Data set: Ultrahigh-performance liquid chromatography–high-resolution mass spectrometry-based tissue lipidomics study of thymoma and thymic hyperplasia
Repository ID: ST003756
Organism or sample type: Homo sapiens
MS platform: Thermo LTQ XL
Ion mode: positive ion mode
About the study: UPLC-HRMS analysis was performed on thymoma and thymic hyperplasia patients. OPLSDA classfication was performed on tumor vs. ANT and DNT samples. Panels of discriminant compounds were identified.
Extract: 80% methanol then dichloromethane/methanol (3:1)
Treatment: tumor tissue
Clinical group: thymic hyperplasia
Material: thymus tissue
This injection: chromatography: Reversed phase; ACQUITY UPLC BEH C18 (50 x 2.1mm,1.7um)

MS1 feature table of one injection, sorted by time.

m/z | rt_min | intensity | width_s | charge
360.346 | 0.79 | 1.3e4 | 4 | -
484.382 | 0.79 | 1.3e4 | 5 | -
619.169 | 0.79 | 1.1e4 | 9 | -
509.285 | 0.79 | 1.1e4 | 5 | -
650.134 | 0.79 | 1.1e4 | 6 | 1
314.269 | 0.79 | 1.0e4 | 6 | -
635.155 | 0.79 | 9.4e3 | 5 | -
706.206 | 0.79 | 8.0e3 | 8 | -
388.280 | 0.79 | 6.8e3 | 6 | -
132.076 | 0.79 | 6.6e3 | 7 | -
184.169 | 0.79 | 5.8e3 | 7 | -
316.320 | 0.81 | 5.7e4 | 4 | -
390.110 | 0.81 | 4.2e4 | 5 | -
799.325 | 0.81 | 3.7e4 | 5 | 1
343.331 | 0.81 | 3.7e4 | 5 | -
332.294 | 0.81 | 3.5e4 | 5 | 1
428.335 | 0.81 | 3.3e4 | 4 | -
384.310 | 0.81 | 3.3e4 | 5 | -
405.259 | 0.81 | 2.7e4 | 4 | -
395.362 | 0.81 | 2.7e4 | 7 | -
678.210 | 0.81 | 2.5e4 | 13 | 1
449.285 | 0.81 | 2.5e4 | 4 | -
619.160 | 0.81 | 2.1e4 | 12 | 1
493.311 | 0.81 | 1.7e4 | 5 | -
429.366 | 0.81 | 1.7e4 | 5 | -
799.338 | 0.81 | 1.7e4 | 5 | -
398.362 | 0.81 | 1.6e4 | 4 | -
465.258 | 0.81 | 1.5e4 | 5 | -
408.133 | 0.81 | 1.3e4 | 5 | -
440.356 | 0.81 | 1.3e4 | 5 | -
322.274 | 0.81 | 1.2e4 | 5 | -
358.331 | 0.81 | 1.0e4 | 4 | -
566.319 | 0.81 | 9.5e3 | 4 | -
396.330 | 0.81 | 9.0e3 | 4 | -
114.065 | 0.81 | 7.7e3 | 22 | -
352.281 | 0.81 | 6.5e3 | 5 | -
494.323 | 0.82 | 7.3e4 | 5 | 1
413.372 | 0.82 | 6.6e4 | 10 | 1
1027.574 | 0.82 | 4.6e4 | 5 | 1
407.136 | 0.82 | 2.5e4 | 5 | -
417.404 | 0.82 | 2.2e4 | 4 | -
391.107 | 0.82 | 2.0e4 | 5 | -
392.313 | 0.82 | 1.9e4 | 5 | -
408.286 | 0.82 | 1.5e4 | 5 | -
348.289 | 0.82 | 1.4e4 | 6 | -
369.346 | 0.82 | 1.4e4 | 11 | -
227.212 | 0.82 | 1.3e4 | 7 | -
462.413 | 0.82 | 1.2e4 | 4 | -
352.304 | 0.82 | 1.2e4 | 6 | -
678.474 | 0.82 | 1.0e4 | 5 | -
380.335 | 0.82 | 5.1e3 | 4 | -
452.276 | 0.84 | 5.4e4 | 6 | 1
298.274 | 0.84 | 4.6e4 | 5 | -
1045.620 | 0.84 | 2.6e4 | 5 | 1
390.320 | 0.84 | 2.2e4 | 5 | -
424.304 | 0.84 | 2.0e4 | 8 | -
572.253 | 0.84 | 1.8e4 | 6 | -
284.295 | 0.84 | 1.8e4 | 5 | -
634.449 | 0.84 | 1.6e4 | 5 | -
590.422 | 0.84 | 1.5e4 | 5 | -
540.246 | 0.84 | 1.5e4 | 5 | -
478.272 | 0.85 | 4.6e4 | 5 | 1
570.353 | 0.85 | 4.0e4 | 6 | 1
542.319 | 0.85 | 3.0e4 | 5 | -
330.344 | 0.85 | 3.0e4 | 5 | -
698.532 | 0.85 | 2.6e4 | 5 | 1
308.279 | 0.85 | 2.4e4 | 5 | -
330.325 | 0.85 | 1.7e4 | 5 | -
396.273 | 0.85 | 1.7e4 | 8 | -
125.574 | 0.85 | 1.6e4 | 6 | -
406.270 | 0.85 | 1.2e4 | 4 | -
1001.557 | 0.85 | 1.1e4 | 6 | -
337.143 | 0.85 | 1.0e4 | 5 | -
530.286 | 0.85 | 9.5e3 | 8 | -
934.538 | 0.85 | 5.6e3 | 4 | -
190.825 | 0.85 | 5.2e3 | 17 | -
379.247 | 0.87 | 6.6e4 | 6 | 1
444.403 | 0.87 | 5.9e4 | 5 | 1
342.372 | 0.87 | 5.2e4 | 7 | -
1029.589 | 0.87 | 3.5e4 | 5 | 1
108.844 | 0.87 | 2.4e4 | 4 | -
298.346 | 0.87 | 2.3e4 | 5 | -
198.707 | 0.87 | 1.8e4 | 6 | -
130.086 | 0.87 | 1.7e4 | 6 | -
287.221 | 0.87 | 1.7e4 | 5 | -
198.703 | 0.87 | 1.5e4 | 26 | -
484.279 | 0.87 | 1.4e4 | 4 | -
516.246 | 0.87 | 1.3e4 | 7 | -
429.355 | 0.87 | 1.2e4 | 16 | -
1039.668 | 0.87 | 1.1e4 | 5 | -
198.712 | 0.87 | 9.4e3 | 22 | -
977.560 | 0.87 | 8.1e3 | 5 | -
550.288 | 0.87 | 6.5e3 | 4 | -
1142.278 | 0.87 | 6.1e3 | 14 | -
350.304 | 0.88 | 5.5e4 | 6 | 1
432.294 | 0.88 | 4.8e4 | 5 | -
502.340 | 0.88 | 2.9e4 | 4 | -
502.258 | 0.88 | 2.9e4 | 8 | -
732.543 | 0.88 | 2.0e4 | 4 | 1
119.574 | 0.88 | 1.9e4 | 6 | -
